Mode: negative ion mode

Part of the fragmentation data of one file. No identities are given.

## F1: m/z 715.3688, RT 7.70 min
713.3732 936
715.3689 999

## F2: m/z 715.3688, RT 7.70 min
293.2120 53
311.2229 161
605.4430 351
607.4522 50
641.4195 444
643.4208 352
677.3957 420
679.3954 999
715.3699 985

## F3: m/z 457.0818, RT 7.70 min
455.0850 606
457.0818 999

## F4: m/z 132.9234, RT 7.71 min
115.9208 999
132.9235 93

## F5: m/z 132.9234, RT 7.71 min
115.9209 999
132.9236 95

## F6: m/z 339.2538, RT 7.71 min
295.2642 682
339.2534 999

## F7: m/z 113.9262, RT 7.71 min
97.9313 258
113.9263 999

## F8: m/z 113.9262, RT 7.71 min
97.9313 259
113.9263 999

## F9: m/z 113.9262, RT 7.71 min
97.9313 285
113.9262 999

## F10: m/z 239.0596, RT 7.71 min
239.0595 999

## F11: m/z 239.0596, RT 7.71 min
91.0221 57
223.0285 999

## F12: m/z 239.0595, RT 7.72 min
91.0221 48
223.0285 999

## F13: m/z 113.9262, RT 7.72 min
97.9314 185
113.9264 999

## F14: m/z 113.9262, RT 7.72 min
97.9314 195
113.9264 999

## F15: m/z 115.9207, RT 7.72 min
113.9261 54
115.9207 999

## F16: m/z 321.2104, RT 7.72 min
96.9601 228
321.2104 999

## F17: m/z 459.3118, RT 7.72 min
459.3116 999

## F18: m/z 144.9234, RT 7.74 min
100.9336 731
113.9263 230
144.9234 999

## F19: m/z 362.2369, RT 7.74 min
362.2370 999

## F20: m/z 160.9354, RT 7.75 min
159.9390 244
160.9354 999

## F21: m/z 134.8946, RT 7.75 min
99.9257 70
117.9183 20
134.8945 999

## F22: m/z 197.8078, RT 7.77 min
195.8108 709
197.8078 999

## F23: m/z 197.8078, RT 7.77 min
160.8418 258
162.8389 700
197.8078 999

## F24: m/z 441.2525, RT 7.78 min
441.2526 999

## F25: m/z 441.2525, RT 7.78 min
96.9601 72
353.3214 7
397.3116 41
441.2515 999

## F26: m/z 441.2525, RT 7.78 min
85.0294 28
87.0087 42
96.9601 172
397.2030 21
441.2527 999

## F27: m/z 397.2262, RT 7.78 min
397.2262 999

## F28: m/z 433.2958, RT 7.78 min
78.9589 39
152.9960 152
343.3020 32
353.2852 29
371.2958 193
433.2952 999

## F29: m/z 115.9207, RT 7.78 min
99.9258 411
115.9208 999

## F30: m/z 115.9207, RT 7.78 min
99.9258 392
115.9207 999

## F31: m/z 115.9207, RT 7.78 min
99.9258 417
115.9206 999

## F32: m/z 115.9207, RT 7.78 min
99.9259 375
115.9208 999

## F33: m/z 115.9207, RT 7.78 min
99.9259 411
115.9208 999

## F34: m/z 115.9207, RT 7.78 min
99.9258 385
115.9207 999

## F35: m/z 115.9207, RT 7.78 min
99.9258 281
115.9207 999

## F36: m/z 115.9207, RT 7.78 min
99.9259 277
115.9208 999

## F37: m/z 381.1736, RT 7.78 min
99.9258 580
115.9206 352
116.9285 999
381.1740 887

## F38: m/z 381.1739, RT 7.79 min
96.9602 75
99.9259 161
115.9208 106
116.9287 245
381.1751 999

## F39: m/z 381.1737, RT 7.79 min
99.9258 168
115.9207 100
116.9286 272
381.1742 999

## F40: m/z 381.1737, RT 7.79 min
99.9258 205
115.9207 130
116.9286 312
381.1741 999

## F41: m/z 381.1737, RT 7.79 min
99.9259 176
115.9208 109
116.9286 277
381.1739 999

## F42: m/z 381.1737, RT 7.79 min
99.9258 599
115.9208 354
116.9286 999
381.1742 845

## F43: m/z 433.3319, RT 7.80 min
78.9590 783
152.9959 999
315.2691 189
353.2849 230
371.2915 431

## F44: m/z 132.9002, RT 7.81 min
115.9208 882
132.9002 999

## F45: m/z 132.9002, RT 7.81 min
115.9207 630
132.9001 999

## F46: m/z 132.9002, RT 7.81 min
115.9207 709
132.9002 999

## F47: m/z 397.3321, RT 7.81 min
397.2018 109
397.3321 999

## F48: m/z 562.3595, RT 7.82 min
561.3552 51
562.3594 999

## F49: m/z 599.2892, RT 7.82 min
397.3321 192
398.3356 48
499.3640 999
500.3673 320
501.3701 60
535.3406 416
536.3441 129
537.3372 127
538.3406 41
567.3513 44
599.2892 160

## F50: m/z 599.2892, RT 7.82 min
99.9258 119
115.9207 168
116.9286 233
157.0871 32
255.2331 41
287.0230 36
325.0380 24
355.1587 81
411.1843 24
599.2900 999

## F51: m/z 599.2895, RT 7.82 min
99.9258 105
115.9208 166
116.9286 233
157.0872 30
255.2329 41
271.0276 29
325.0385 50
343.0494 37
411.1842 57
599.2896 999

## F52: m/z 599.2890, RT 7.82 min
99.9258 102
115.9207 164
116.9286 223
157.0870 30
255.2331 41
270.0197 17
271.0277 30
325.0384 45
343.0492 37
355.1588 29
371.1532 18
411.1842 51
599.2901 999

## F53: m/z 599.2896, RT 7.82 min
99.9259 133
115.9208 200
116.9286 281
157.0871 39
255.2336 49
325.0388 54
343.0492 42
355.1587 52
411.1852 50
599.2901 999

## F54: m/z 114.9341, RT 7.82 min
97.9313 173
99.9258 43
114.9341 999

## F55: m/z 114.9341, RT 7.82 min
97.9314 168
99.9258 42
114.9342 999

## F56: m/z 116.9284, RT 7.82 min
99.9258 161
100.9260 6
116.9286 999

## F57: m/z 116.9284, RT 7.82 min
99.9258 163
100.9260 10
116.9286 999

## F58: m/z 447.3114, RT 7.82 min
443.3173 110
447.3115 999

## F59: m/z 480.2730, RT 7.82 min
480.2729 999

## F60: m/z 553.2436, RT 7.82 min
552.2470 248
553.2434 999

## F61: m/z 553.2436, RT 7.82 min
115.9207 64
116.9285 218
126.9299 65
142.9249 100
143.9330 26
144.9406 95
158.9198 40
160.9356 18
179.1076 48
197.1183 113
241.1083 24
255.2330 137
297.1338 17
315.1450 20
553.2454 999

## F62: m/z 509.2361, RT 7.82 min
509.2360 999

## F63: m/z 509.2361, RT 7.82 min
115.9209 178
116.9287 999
509.2347 310
